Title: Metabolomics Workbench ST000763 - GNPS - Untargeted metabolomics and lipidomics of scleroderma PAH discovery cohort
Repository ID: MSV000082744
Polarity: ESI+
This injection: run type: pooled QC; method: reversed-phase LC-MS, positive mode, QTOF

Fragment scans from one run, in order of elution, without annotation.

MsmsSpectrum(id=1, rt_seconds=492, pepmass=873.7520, peaks=[(184.0723, 158), (786.6017, 32), (815.6961, 1000), (873.7422, 243)])

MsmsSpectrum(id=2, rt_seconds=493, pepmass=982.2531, peaks=[(266.9987, 17), (281.0505, 43), (297.0810, 18), (341.0164, 48), (355.0694, 141), (371.1007, 167), (429.0873, 77), (445.1192, 110), (519.1374, 27), (982.2540, 1000)])

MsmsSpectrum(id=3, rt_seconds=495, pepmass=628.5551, peaks=[(313.2739, 94), (355.2854, 141), (355.3186, 71), (383.3150, 249), (411.3464, 277), (439.3767, 148), (467.4087, 263), (495.4414, 57), (593.5497, 137), (628.5507, 1000)])

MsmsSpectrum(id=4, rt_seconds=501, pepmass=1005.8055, peaks=[(280.2620, 37), (282.2786, 250), (308.2947, 406), (583.5084, 202), (609.5210, 179), (722.5028, 44), (748.5142, 74), (904.7108, 95), (988.7718, 1000)])

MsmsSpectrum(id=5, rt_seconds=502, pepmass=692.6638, peaks=[(100.1134, 81), (369.3502, 231), (454.4286, 166), (577.5198, 230), (593.5916, 82), (630.6107, 161), (657.5543, 106), (675.5435, 84), (675.5821, 66), (692.6604, 1000)])

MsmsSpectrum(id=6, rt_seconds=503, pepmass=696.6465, peaks=[(74.0974, 38), (100.1121, 179), (367.3357, 71), (369.3463, 434), (579.5280, 117), (581.5392, 1000), (604.5920, 40), (605.6019, 208), (614.4344, 38), (623.6138, 74)])

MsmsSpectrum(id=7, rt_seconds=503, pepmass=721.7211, peaks=[(264.2682, 220), (282.2785, 34), (586.5904, 97), (604.6011, 1000), (622.6125, 327), (721.7164, 311)])

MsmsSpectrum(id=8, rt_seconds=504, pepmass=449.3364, peaks=[(59.0629, 624), (350.3394, 144), (449.3361, 1000)])

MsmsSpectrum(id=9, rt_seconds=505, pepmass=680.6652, peaks=[(59.0634, 135), (369.3477, 18), (381.3001, 38), (383.3174, 25), (495.2627, 17), (551.3245, 16), (604.6083, 21), (607.3910, 27), (663.4540, 111), (680.6637, 1000)])

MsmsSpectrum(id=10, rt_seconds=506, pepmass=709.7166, peaks=[(88.1138, 329), (236.2338, 9), (264.2685, 48), (282.2765, 9), (574.5859, 10), (586.5865, 25), (604.6016, 335), (622.6087, 117), (632.6243, 9), (709.7130, 1000)])

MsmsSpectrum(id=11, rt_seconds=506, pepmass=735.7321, peaks=[(88.1134, 296), (264.2678, 58), (282.2795, 9), (612.6059, 31), (630.6165, 356), (636.6330, 9), (648.6246, 163), (735.7316, 1000)])

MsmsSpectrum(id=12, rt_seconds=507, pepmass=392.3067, peaks=[(57.0732, 21), (71.0876, 37), (113.1340, 22), (149.0233, 1000), (150.0265, 497), (167.0334, 125), (168.0371, 69), (262.1501, 25), (279.1585, 38), (280.1623, 76)])

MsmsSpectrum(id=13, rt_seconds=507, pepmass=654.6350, peaks=[(300.2912, 16), (339.2857, 13), (355.3203, 21), (381.3069, 18), (495.4370, 30), (606.6053, 13), (619.5598, 22), (619.5856, 22), (636.6253, 110), (654.6360, 1000)])

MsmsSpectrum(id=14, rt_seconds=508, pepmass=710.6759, peaks=[(88.1135, 1000), (89.1161, 125), (236.2376, 78), (237.2424, 50), (587.5892, 87), (604.6019, 135), (605.6108, 891), (623.6165, 261), (628.6346, 54), (666.5671, 65)])

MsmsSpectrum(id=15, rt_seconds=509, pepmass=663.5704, peaks=[(277.2139, 55), (295.2265, 140), (369.3505, 792), (477.4443, 62), (495.2668, 53), (551.3254, 56), (576.4130, 46), (607.3885, 130), (645.6367, 65), (663.5668, 1000)])

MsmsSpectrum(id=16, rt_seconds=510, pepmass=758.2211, peaks=[(147.0652, 27), (207.0317, 23), (221.0841, 53), (281.0507, 238), (341.0175, 108), (355.0696, 82), (415.0361, 83), (429.0881, 144), (503.1067, 194), (758.2183, 1000)])

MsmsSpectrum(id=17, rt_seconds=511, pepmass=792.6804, peaks=[(88.1138, 405), (310.3104, 497), (491.3725, 574), (493.3914, 1000), (495.4022, 239), (519.4020, 839), (577.5158, 704), (603.5294, 623), (641.5446, 224), (775.6329, 353)])

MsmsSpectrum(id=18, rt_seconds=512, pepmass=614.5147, peaks=[(100.1138, 191), (281.0074, 51), (313.2768, 65), (341.3053, 96), (429.2360, 30), (563.3427, 109), (579.3819, 67), (579.5300, 145), (597.4573, 28), (614.5153, 1000)])

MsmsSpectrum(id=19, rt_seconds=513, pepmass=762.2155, peaks=[(184.0726, 86), (281.0584, 62), (283.0474, 58), (431.0737, 54), (621.6138, 77), (644.6232, 196), (645.6364, 105), (662.6221, 56), (663.6428, 71), (762.2162, 1000)])

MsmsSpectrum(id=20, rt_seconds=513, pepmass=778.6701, peaks=[(100.1125, 35), (102.1275, 36), (221.0468, 172), (237.0376, 33), (461.2897, 66), (473.3315, 286), (713.5690, 48), (725.6038, 81), (743.6180, 1000), (761.6252, 135)])

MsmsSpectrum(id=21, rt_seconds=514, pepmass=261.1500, peaks=[(98.9757, 1000), (99.9825, 309), (139.9980, 105), (141.0013, 119), (158.9936, 467), (159.0366, 211), (159.9975, 253), (160.0367, 268), (200.9644, 126), (201.0620, 250)])

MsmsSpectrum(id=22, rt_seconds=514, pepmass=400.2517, peaks=[(74.1006, 26), (88.0744, 39), (88.1133, 1000), (102.1293, 34), (271.1559, 55), (311.2965, 29), (383.2298, 65), (383.2811, 92), (400.2502, 569)])

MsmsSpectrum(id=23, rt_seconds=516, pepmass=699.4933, peaks=[(221.0833, 32), (295.0995, 33), (369.3511, 391), (370.1230, 34), (370.3537, 555), (579.5312, 187), (601.5148, 228), (646.5604, 31), (664.5707, 83), (699.4887, 1000)])

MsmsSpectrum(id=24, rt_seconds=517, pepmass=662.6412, peaks=[(264.2669, 257), (278.2828, 86), (282.2760, 35), (429.3700, 36), (445.3647, 32), (614.6216, 23), (626.6173, 106), (644.6301, 1000), (662.6342, 356)])

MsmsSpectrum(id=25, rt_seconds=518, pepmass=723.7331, peaks=[(88.1136, 378), (264.2676, 59), (369.3501, 109), (370.3543, 170), (600.6036, 21), (618.6165, 350), (624.6244, 44), (636.6274, 150), (688.5696, 20), (723.7301, 1000)])

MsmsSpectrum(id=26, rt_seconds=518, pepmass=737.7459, peaks=[(59.0633, 99), (102.1287, 340), (264.2673, 103), (265.2722, 101), (618.6183, 84), (619.6201, 309), (620.6206, 989), (637.6313, 100), (638.6310, 297), (737.7447, 1000)])

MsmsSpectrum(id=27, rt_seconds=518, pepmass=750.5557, peaks=[(88.1122, 90), (310.3083, 23), (369.3520, 51), (632.6398, 11), (633.6208, 12), (633.6387, 11), (645.6368, 32), (651.6432, 52), (709.3657, 256), (750.5554, 1000)])

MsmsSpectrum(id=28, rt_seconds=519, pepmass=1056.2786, peaks=[(281.0509, 38), (341.0201, 30), (355.0702, 117), (371.0971, 154), (429.0844, 89), (445.1209, 83), (519.1278, 28), (603.5215, 34), (658.6345, 29), (1056.2695, 1000)])

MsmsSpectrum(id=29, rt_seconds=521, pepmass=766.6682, peaks=[(88.0764, 9), (88.1132, 211), (171.1176, 8), (184.0730, 6), (308.2955, 42), (338.2103, 5), (361.2735, 24), (764.2099, 5), (766.6676, 1000)])

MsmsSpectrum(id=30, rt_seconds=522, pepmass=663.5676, peaks=[(262.2510, 54), (263.2515, 55), (369.3493, 203), (491.4585, 55), (495.2600, 70), (551.3281, 127), (576.4133, 54), (607.3828, 131), (645.6346, 597), (663.5671, 1000)])

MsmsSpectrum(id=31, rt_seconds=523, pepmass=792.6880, peaks=[(88.0791, 8), (88.1134, 144), (184.0721, 12), (308.2910, 10), (369.3534, 11), (603.5491, 6), (607.5411, 11), (607.5670, 10), (705.4910, 15), (792.6771, 1000)])

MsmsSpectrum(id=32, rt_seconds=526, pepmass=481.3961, peaks=[(88.1125, 445), (89.1168, 231), (90.1205, 39), (102.1314, 35), (257.0012, 76), (311.1635, 35), (380.2344, 39), (394.2200, 30), (413.2641, 160), (481.3974, 1000)])

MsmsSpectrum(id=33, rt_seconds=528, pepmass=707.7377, peaks=[(59.0627, 50), (88.1125, 216), (590.6268, 50), (608.6309, 527), (620.6292, 169), (630.5308, 65), (644.6366, 65), (667.2476, 50), (690.7176, 121), (707.7343, 1000)])

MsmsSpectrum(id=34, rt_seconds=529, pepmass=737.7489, peaks=[(88.1129, 275), (264.2682, 49), (579.5334, 13), (614.6230, 25), (620.6290, 115), (632.6305, 285), (638.6406, 251), (650.6411, 115), (702.5730, 21), (737.7452, 1000)])

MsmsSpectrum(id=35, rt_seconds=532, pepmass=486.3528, peaks=[(59.0661, 21), (88.1133, 456), (100.1161, 28), (115.0565, 30), (125.0956, 21), (399.2564, 204), (427.1791, 57), (486.3488, 1000)])

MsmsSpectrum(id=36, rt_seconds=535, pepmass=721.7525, peaks=[(88.1135, 281), (335.2226, 20), (369.3513, 108), (370.3546, 141), (580.5363, 51), (606.5521, 35), (616.6295, 34), (634.6467, 251), (658.6428, 26), (721.7517, 1000)])

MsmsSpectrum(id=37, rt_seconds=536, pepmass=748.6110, peaks=[(184.0739, 57), (369.3485, 74), (432.3579, 25), (647.4760, 21), (648.4564, 46), (649.4589, 160), (731.5942, 21), (731.7213, 24), (746.2036, 20), (748.6171, 1000)])

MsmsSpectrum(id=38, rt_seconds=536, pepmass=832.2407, peaks=[(221.0842, 68), (281.0511, 122), (341.0186, 45), (355.0698, 345), (415.0363, 43), (429.0887, 68), (503.1068, 68), (577.1248, 34), (815.2134, 20), (832.2361, 1000)])

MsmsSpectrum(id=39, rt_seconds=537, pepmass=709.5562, peaks=[(278.2824, 29), (341.2142, 47), (435.3335, 21), (549.4959, 39), (550.4921, 129), (628.6519, 22), (646.6450, 65), (646.6664, 22), (664.6530, 35), (709.5510, 1000)])

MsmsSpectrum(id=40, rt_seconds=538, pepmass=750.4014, peaks=[(88.1130, 22), (709.3799, 1000), (750.4059, 177)])

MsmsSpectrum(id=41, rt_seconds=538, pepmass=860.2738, peaks=[(184.0730, 36), (547.4687, 38), (563.4672, 73), (573.4774, 36), (575.4912, 31), (587.4583, 38), (589.4755, 58), (615.5007, 44), (843.7043, 93), (860.2700, 1000)])

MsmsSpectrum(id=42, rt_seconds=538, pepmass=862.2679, peaks=[(549.4753, 75), (571.4703, 54), (573.4927, 40), (575.5032, 34), (591.4696, 46), (686.6602, 32), (802.5533, 55), (827.7126, 455), (845.7131, 83), (862.2716, 1000)])

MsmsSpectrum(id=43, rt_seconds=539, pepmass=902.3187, peaks=[(88.1137, 304), (184.0732, 34), (575.4982, 110), (599.4969, 42), (603.4661, 51), (605.4718, 86), (631.4893, 52), (867.7250, 69), (885.7294, 48), (902.3140, 1000)])

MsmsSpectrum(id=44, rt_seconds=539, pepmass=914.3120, peaks=[(100.1126, 76), (597.4913, 204), (599.5020, 179), (601.4961, 52), (601.5214, 91), (794.5947, 77), (854.5934, 59), (879.7363, 1000), (897.7686, 49), (914.3185, 889)])

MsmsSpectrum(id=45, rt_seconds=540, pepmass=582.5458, peaks=[(281.2456, 249), (309.2784, 1000), (337.3082, 400), (505.5321, 21), (565.5112, 33), (565.5336, 57), (582.5424, 888)])

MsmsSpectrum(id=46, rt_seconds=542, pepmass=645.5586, peaks=[(161.1316, 29), (183.2086, 36), (277.2160, 55), (281.1863, 41), (287.2735, 44), (367.3361, 112), (369.3512, 745), (463.3814, 26), (533.4129, 36), (645.5629, 1000)])

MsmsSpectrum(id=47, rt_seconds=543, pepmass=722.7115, peaks=[(59.0632, 91), (369.3472, 19), (425.3573, 36), (449.3629, 28), (607.5651, 15), (623.6530, 85), (646.6483, 14), (704.6932, 14), (705.4872, 22), (722.7103, 1000)])

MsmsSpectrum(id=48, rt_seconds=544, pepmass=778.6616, peaks=[(221.0470, 123), (237.0396, 29), (461.2863, 35), (473.3271, 225), (491.3375, 35), (661.6586, 29), (725.6087, 114), (743.6208, 708), (761.6263, 92), (778.6515, 1000)])

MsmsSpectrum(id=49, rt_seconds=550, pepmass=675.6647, peaks=[(360.3504, 388), (638.5856, 33), (640.6241, 1000), (641.6853, 35), (642.0865, 39), (642.2806, 62), (642.6635, 158), (642.8800, 49), (658.6358, 74), (675.6607, 92)])

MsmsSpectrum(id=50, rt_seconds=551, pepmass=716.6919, peaks=[(59.0631, 225), (601.5065, 5), (714.4011, 10), (716.6901, 1000)])

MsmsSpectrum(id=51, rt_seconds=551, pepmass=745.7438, peaks=[(88.0768, 237), (88.1132, 1000), (680.6245, 20)])

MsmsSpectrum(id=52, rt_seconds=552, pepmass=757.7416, peaks=[(55.0575, 17), (83.0872, 47), (100.1131, 673), (337.2420, 28), (338.2435, 20), (697.5848, 74), (755.3221, 17), (757.7386, 1000)])

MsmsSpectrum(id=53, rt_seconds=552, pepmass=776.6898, peaks=[(88.1129, 162), (392.2879, 63), (577.5174, 278), (640.6300, 1000), (658.6249, 97), (675.6564, 256), (716.5685, 118), (759.6140, 61), (759.7193, 108), (759.7591, 61)])

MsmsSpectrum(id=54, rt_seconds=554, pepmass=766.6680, peaks=[(88.1138, 120), (100.1133, 18), (102.1291, 20), (184.0748, 7), (661.6645, 21), (679.6781, 8), (681.6230, 124), (704.5965, 10), (749.6245, 8), (766.6704, 1000)])

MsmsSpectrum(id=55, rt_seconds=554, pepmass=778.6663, peaks=[(100.1134, 42), (221.0473, 59), (473.3284, 86), (661.6678, 115), (679.6799, 34), (696.5974, 22), (725.6166, 35), (743.6208, 302), (761.6295, 34), (778.6670, 1000)])

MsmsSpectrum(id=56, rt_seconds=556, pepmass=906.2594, peaks=[(221.0838, 53), (281.0504, 61), (295.1030, 20), (341.0172, 76), (355.0693, 183), (415.0357, 17), (429.0877, 265), (503.1048, 27), (889.2276, 21), (906.2535, 1000)])

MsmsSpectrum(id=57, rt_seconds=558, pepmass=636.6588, peaks=[(267.1917, 20), (268.1982, 12), (268.2997, 155), (286.3075, 27), (368.3835, 66), (562.5928, 11), (601.5124, 23), (618.6508, 232), (619.6269, 32), (636.6597, 1000)])

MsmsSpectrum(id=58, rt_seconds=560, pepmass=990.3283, peaks=[(100.1132, 86), (101.1096, 19), (657.2333, 12), (793.6273, 32), (895.5298, 34), (909.5212, 48), (955.6254, 56), (959.1678, 15), (973.7724, 20), (990.3369, 1000)])

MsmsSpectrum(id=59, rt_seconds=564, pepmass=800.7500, peaks=[(184.0733, 52), (264.2685, 147), (479.4059, 52), (502.4951, 133), (543.4384, 46), (561.4819, 47), (599.4974, 53), (718.5986, 136), (782.7326, 1000), (800.7441, 447)])

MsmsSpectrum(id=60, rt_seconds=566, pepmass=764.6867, peaks=[(102.1279, 155), (465.3925, 251), (467.4092, 128), (491.4012, 69), (493.4226, 1000), (519.4370, 310), (521.4527, 361), (547.4709, 629), (575.4986, 164), (579.5305, 272)])

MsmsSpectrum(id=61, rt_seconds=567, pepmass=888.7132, peaks=[(573.4855, 116), (575.5013, 942), (577.5190, 361), (589.4791, 405), (591.4969, 327), (597.4865, 100), (601.5186, 97), (615.4940, 974), (853.7270, 244), (871.7330, 1000)])

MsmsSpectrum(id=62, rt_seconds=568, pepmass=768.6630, peaks=[(151.0755, 63), (184.0774, 40), (191.1091, 42), (205.1198, 31), (397.3132, 27), (601.4890, 30), (627.5313, 52), (669.5632, 21), (751.6424, 162), (768.6650, 1000)])

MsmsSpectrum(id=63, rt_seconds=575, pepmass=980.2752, peaks=[(221.0835, 35), (281.0511, 78), (341.0172, 36), (355.0695, 83), (415.0363, 20), (429.0886, 130), (503.1068, 104), (963.2489, 20), (963.7247, 64), (980.2739, 1000)])

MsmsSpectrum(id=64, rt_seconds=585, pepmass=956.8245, peaks=[(88.1125, 199), (100.1135, 25), (849.5261, 33), (871.6763, 107), (873.6901, 74), (874.6938, 1000), (897.6487, 60), (898.6921, 187), (939.7581, 54), (948.7193, 26)])

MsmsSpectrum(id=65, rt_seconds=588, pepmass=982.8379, peaks=[(88.1138, 53), (445.3596, 11), (824.6804, 13), (897.6938, 132), (899.6871, 21), (899.7227, 16), (900.7089, 439), (924.7060, 110), (965.7245, 73), (982.8288, 1000)])

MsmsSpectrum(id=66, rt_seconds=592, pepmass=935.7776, peaks=[(59.0627, 44), (750.4233, 6), (828.6736, 10), (850.6873, 166), (891.6920, 6), (900.7100, 13), (918.6970, 8), (932.7722, 13), (935.7773, 1000)])

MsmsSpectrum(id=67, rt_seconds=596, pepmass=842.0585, peaks=[(88.1095, 58), (102.1282, 125), (521.4594, 188), (547.4738, 48), (605.5714, 51), (742.9996, 1000)])

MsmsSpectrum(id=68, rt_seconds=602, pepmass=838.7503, peaks=[(88.0761, 82), (88.1131, 1000), (523.4731, 60), (537.5064, 43), (551.5015, 346), (578.5317, 44), (579.5355, 142), (761.5001, 94), (773.5326, 97), (791.5520, 101)])

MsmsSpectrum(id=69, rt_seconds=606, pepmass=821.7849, peaks=[(521.4550, 204), (522.4584, 351), (523.4709, 580), (524.4736, 906), (547.4704, 561), (548.4736, 1000), (549.4858, 197), (550.4899, 345), (575.5016, 391), (576.5050, 867)])

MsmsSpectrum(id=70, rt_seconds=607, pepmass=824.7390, peaks=[(524.4681, 90), (525.4760, 103), (526.4796, 90), (548.4765, 61), (549.4745, 72), (550.4813, 121), (551.4829, 94), (578.5056, 60), (579.5151, 59), (824.7464, 1000)])

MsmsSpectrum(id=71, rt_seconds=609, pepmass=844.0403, peaks=[(544.5251, 116), (826.8130, 1000)])

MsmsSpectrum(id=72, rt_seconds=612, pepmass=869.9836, peaks=[(88.1107, 78), (265.2548, 27), (265.2704, 68), (550.4917, 78), (564.5146, 79), (599.5087, 122), (851.8561, 146), (855.7283, 1000)])

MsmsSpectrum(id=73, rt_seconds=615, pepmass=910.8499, peaks=[(563.5005, 134), (577.5173, 115), (589.5179, 1000), (591.5336, 192), (611.5024, 177), (613.5180, 214), (623.5016, 260), (828.7109, 126), (892.8438, 466), (893.7571, 378)])

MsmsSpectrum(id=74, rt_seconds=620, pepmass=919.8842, peaks=[(88.0763, 37), (88.1133, 687), (89.1163, 78), (612.8846, 21), (613.8893, 425), (614.8922, 1000), (615.8962, 579), (616.9017, 24)])

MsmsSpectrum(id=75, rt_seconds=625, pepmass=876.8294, peaks=[(575.4996, 316), (576.5052, 807), (577.5099, 1000), (578.5201, 770), (579.5237, 824), (601.5170, 243), (602.5203, 794), (603.5236, 966), (605.5378, 139), (859.7641, 311)])

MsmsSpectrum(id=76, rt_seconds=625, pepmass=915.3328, peaks=[(609.8663, 37), (610.8719, 355), (611.8779, 364), (612.8836, 224), (613.8892, 91), (614.8911, 10), (896.8751, 10), (905.7513, 11), (915.3313, 1000)])

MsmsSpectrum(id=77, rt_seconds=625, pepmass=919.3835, peaks=[(612.8853, 49), (613.8908, 529), (614.8941, 1000), (615.8948, 73)])

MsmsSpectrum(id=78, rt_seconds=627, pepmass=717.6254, peaks=[(147.1155, 18), (148.1192, 20), (161.1309, 26), (369.3508, 283), (370.3534, 858), (371.3578, 894), (372.3615, 339), (700.5982, 43), (717.6212, 1000)])

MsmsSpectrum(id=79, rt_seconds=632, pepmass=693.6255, peaks=[(161.1325, 30), (162.1346, 24), (369.3512, 278), (370.3560, 762), (371.3591, 1000), (372.3623, 445), (676.5964, 43), (693.6237, 644)])

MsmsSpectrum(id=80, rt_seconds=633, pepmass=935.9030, peaks=[(60.0825, 42), (74.0982, 50), (88.1143, 72), (100.1122, 36), (102.0953, 29), (102.1281, 1000), (103.1321, 132), (605.5574, 40), (834.5873, 52), (918.7684, 67)])

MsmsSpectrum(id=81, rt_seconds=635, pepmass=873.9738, peaks=[(552.5061, 189), (573.4819, 320), (574.4856, 415), (574.5899, 171), (575.4995, 787), (576.5081, 1000), (576.5865, 171), (578.5112, 300), (600.5042, 950), (856.7435, 510)])

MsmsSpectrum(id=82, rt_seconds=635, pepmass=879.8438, peaks=[(576.5052, 103), (577.5135, 313), (578.5197, 645), (579.5246, 1000), (580.5281, 840), (581.5376, 174), (582.5414, 123), (604.5370, 342), (605.5400, 718), (606.5433, 641)])

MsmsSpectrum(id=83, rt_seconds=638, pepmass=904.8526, peaks=[(575.5003, 233), (601.5156, 146), (602.5205, 484), (603.5261, 738), (604.5356, 836), (605.5399, 1000), (606.5508, 413), (607.5564, 608), (631.5609, 230), (887.7944, 205)])

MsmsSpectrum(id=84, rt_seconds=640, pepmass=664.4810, peaks=[(161.1355, 35), (215.1777, 43), (243.2130, 43), (369.3513, 1000), (496.2709, 39), (577.4128, 27), (608.3932, 41), (629.5166, 41), (629.5468, 53), (647.5515, 76)])

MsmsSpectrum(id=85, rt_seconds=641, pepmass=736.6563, peaks=[(88.0772, 212), (88.1139, 212), (116.1459, 12), (179.0005, 15), (370.3624, 13), (431.2829, 24), (701.5686, 54), (701.5947, 22), (719.5955, 20), (736.6614, 1000)])

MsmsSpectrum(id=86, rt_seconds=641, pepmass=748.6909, peaks=[(83.0867, 16), (100.1133, 356), (319.1982, 17), (320.1963, 10), (369.3483, 13), (370.3570, 18), (380.2210, 9), (748.6951, 1000)])

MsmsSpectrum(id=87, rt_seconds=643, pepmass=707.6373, peaks=[(59.0633, 194), (184.0739, 30), (369.3461, 76), (370.3561, 22), (409.3848, 51), (410.3853, 39), (609.5136, 23), (630.5339, 46), (690.7231, 68), (707.6390, 1000)])

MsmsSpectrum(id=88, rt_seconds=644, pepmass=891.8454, peaks=[(577.5144, 241), (578.5210, 466), (590.5193, 211), (591.5317, 493), (592.5356, 1000), (594.5516, 159), (603.5322, 184), (604.5342, 410), (617.5463, 210), (618.5512, 516)])

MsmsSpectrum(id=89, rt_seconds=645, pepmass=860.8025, peaks=[(561.5181, 368), (563.5352, 635), (565.5479, 23), (575.4946, 90), (587.5380, 388), (589.5524, 56), (601.5156, 93), (603.5319, 17), (843.7745, 170), (860.7944, 1000)])

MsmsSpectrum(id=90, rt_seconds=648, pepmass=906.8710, peaks=[(577.5162, 586), (603.5330, 227), (604.5360, 647), (605.5411, 826), (606.5507, 794), (607.5562, 1000), (608.5682, 137), (609.5707, 138), (633.5781, 526), (889.8138, 97)])

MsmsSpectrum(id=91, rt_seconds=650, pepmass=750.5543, peaks=[(88.1128, 72), (100.1136, 124), (369.3498, 45), (370.3571, 27), (381.2254, 8), (381.2786, 6), (382.2424, 15), (709.3832, 5), (750.5543, 1000)])

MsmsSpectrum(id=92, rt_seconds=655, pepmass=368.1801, peaks=[(80.9500, 150), (88.1131, 1000), (102.0957, 589), (190.0523, 230), (225.1215, 250), (267.1780, 545), (280.0904, 279), (281.0937, 559), (281.1936, 838), (368.1830, 160)])

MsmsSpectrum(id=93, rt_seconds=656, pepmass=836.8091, peaks=[(535.5010, 43), (537.5201, 620), (549.4774, 39), (551.4997, 60), (563.5370, 1000), (565.5527, 102), (577.5178, 160), (591.5681, 51), (819.7734, 143), (836.7988, 823)])

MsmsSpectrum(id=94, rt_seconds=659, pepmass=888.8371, peaks=[(565.5530, 96), (587.5361, 99), (589.5534, 814), (591.5660, 1000), (593.5814, 54), (601.5166, 211), (603.5338, 99), (615.5692, 236), (617.5831, 96), (871.8077, 318)])

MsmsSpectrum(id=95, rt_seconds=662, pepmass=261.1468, peaks=[(88.1191, 379), (98.9748, 1000), (140.0014, 448), (142.0368, 721), (159.0323, 318), (160.0349, 415), (201.0326, 858), (201.0551, 429), (201.0726, 393), (244.1338, 394)])

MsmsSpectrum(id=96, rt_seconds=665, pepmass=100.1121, peaks=[(53.0425, 41), (55.0578, 1000), (83.0879, 757), (100.1144, 680)])

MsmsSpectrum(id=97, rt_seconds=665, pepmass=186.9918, peaks=[(59.0701, 81), (85.0449, 78), (85.9468, 146), (104.9927, 900), (127.1246, 71), (127.9578, 625), (145.0953, 439), (145.9647, 173), (169.9659, 920), (186.9936, 1000)])

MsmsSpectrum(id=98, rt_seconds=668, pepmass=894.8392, peaks=[(579.5318, 107), (593.5502, 28), (594.5772, 11), (607.5630, 207), (621.5842, 22), (649.5837, 24), (829.6697, 28), (859.7089, 42), (877.7258, 15), (894.8341, 1000)])

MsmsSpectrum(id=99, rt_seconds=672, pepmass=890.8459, peaks=[(575.5093, 67), (589.5541, 120), (591.5681, 359), (593.5857, 474), (603.5366, 104), (617.5829, 437), (619.6000, 47), (645.6196, 104), (873.8232, 55), (890.8477, 1000)])

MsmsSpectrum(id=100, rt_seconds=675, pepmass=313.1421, peaks=[(91.0555, 727), (105.0301, 93), (149.0232, 1000), (187.0301, 75), (205.0846, 238), (239.0691, 62), (269.0262, 72), (269.0365, 169), (296.1454, 89), (313.1454, 533)])

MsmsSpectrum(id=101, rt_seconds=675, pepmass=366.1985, peaks=[(88.0820, 38), (88.1130, 758), (201.0444, 153), (223.1060, 46), (279.0926, 1000), (282.1834, 27), (283.1344, 27), (306.0121, 23), (331.2531, 53), (366.1976, 344)])

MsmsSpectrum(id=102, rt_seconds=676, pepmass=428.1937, peaks=[(74.0941, 86), (88.1135, 863), (100.1110, 75), (102.1295, 1000), (165.0878, 80), (184.0735, 51), (185.1205, 51), (338.8647, 46), (411.1926, 101), (428.1984, 888)])

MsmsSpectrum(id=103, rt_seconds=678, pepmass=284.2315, peaks=[(88.1132, 1000), (114.9606, 52), (155.0825, 42), (183.1135, 50), (197.1341, 92), (199.1821, 135), (201.1621, 73), (242.1446, 49), (266.1846, 42), (284.2315, 587)])

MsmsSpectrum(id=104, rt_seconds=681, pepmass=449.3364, peaks=[(59.0634, 432), (88.1140, 22), (102.1281, 41), (348.2176, 15), (350.3380, 77), (366.2288, 24), (389.0113, 26), (389.1157, 14), (414.2814, 15), (449.3381, 1000)])

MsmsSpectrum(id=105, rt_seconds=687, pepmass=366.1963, peaks=[(88.1132, 559), (201.0460, 114), (223.1085, 25), (279.0931, 1000), (282.1799, 27), (324.1929, 30), (366.2004, 339)])

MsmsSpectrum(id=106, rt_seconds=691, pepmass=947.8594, peaks=[(369.3559, 15), (370.3568, 16), (624.5807, 11), (647.5734, 81), (648.5755, 167), (649.5896, 201), (650.5945, 414), (674.6052, 10), (930.8520, 11), (947.8534, 1000)])

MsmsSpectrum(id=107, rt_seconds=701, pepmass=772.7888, peaks=[(111.1168, 21), (279.2307, 34), (298.2735, 30), (475.5221, 360), (492.5500, 57), (517.4940, 21), (571.6154, 34), (643.6343, 30), (755.7604, 716), (772.7877, 1000)])

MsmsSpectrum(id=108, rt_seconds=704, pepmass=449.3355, peaks=[(59.0628, 591), (88.1130, 17), (102.1283, 28), (350.3408, 65), (366.2143, 16), (449.3394, 1000)])

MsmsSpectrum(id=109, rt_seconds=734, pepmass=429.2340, peaks=[(88.1133, 90), (102.1287, 85), (103.1315, 24), (163.1097, 40), (165.0904, 269), (177.0911, 26), (191.1057, 24), (205.1206, 36), (383.3304, 43), (429.2388, 1000)])

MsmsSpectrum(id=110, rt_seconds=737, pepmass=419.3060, peaks=[(71.0876, 138), (85.1021, 108), (88.1139, 176), (127.1482, 113), (149.0227, 1000), (167.0324, 80), (275.1642, 177), (293.1735, 144), (340.9360, 90), (358.9492, 224)])

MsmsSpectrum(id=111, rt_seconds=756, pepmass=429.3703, peaks=[(88.1135, 48), (102.1289, 36), (149.0956, 17), (163.1122, 32), (165.0909, 235), (177.0909, 20), (191.1046, 25), (205.1223, 29), (383.3331, 25), (429.3716, 1000)])

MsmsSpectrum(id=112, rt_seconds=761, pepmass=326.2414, peaks=[(88.1126, 1000), (89.1149, 86), (102.1289, 70), (239.1392, 45), (239.1542, 48), (265.9560, 72), (265.9874, 60), (308.1871, 41), (309.2276, 152), (326.2450, 825)])

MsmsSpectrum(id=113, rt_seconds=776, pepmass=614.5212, peaks=[(100.1129, 182), (266.9966, 27), (281.0147, 71), (295.0287, 36), (549.3253, 32), (563.3410, 88), (579.3742, 99), (579.5292, 41), (597.3842, 44), (614.5137, 1000)])

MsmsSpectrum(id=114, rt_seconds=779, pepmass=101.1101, peaks=[(54.0449, 12), (55.0571, 169), (56.0606, 260), (59.0631, 237), (60.0471, 27), (83.0874, 28), (84.0903, 309), (101.1105, 1000)])

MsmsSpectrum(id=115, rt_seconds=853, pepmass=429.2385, peaks=[(88.1135, 78), (89.1165, 21), (102.1277, 67), (103.1310, 17), (165.0904, 60), (368.9411, 17), (368.9965, 15), (383.3293, 29), (385.0126, 10), (429.2391, 1000)])

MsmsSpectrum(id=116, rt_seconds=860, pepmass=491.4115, peaks=[(55.0572, 26), (83.0868, 74), (100.1127, 1000), (101.1141, 397), (149.0227, 25), (392.2855, 48)])

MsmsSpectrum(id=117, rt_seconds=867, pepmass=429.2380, peaks=[(88.1132, 88), (89.1168, 17), (102.1286, 50), (103.1324, 22), (165.0906, 64), (341.0210, 13), (368.9730, 25), (371.1635, 17), (383.3324, 36), (429.2389, 1000)])

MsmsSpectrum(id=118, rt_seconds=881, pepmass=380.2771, peaks=[(88.1131, 199), (102.1282, 1000), (251.0451, 38), (259.9405, 57), (279.0917, 581), (297.1560, 57), (297.1917, 37), (345.2739, 45), (363.3091, 67), (380.2740, 501)])
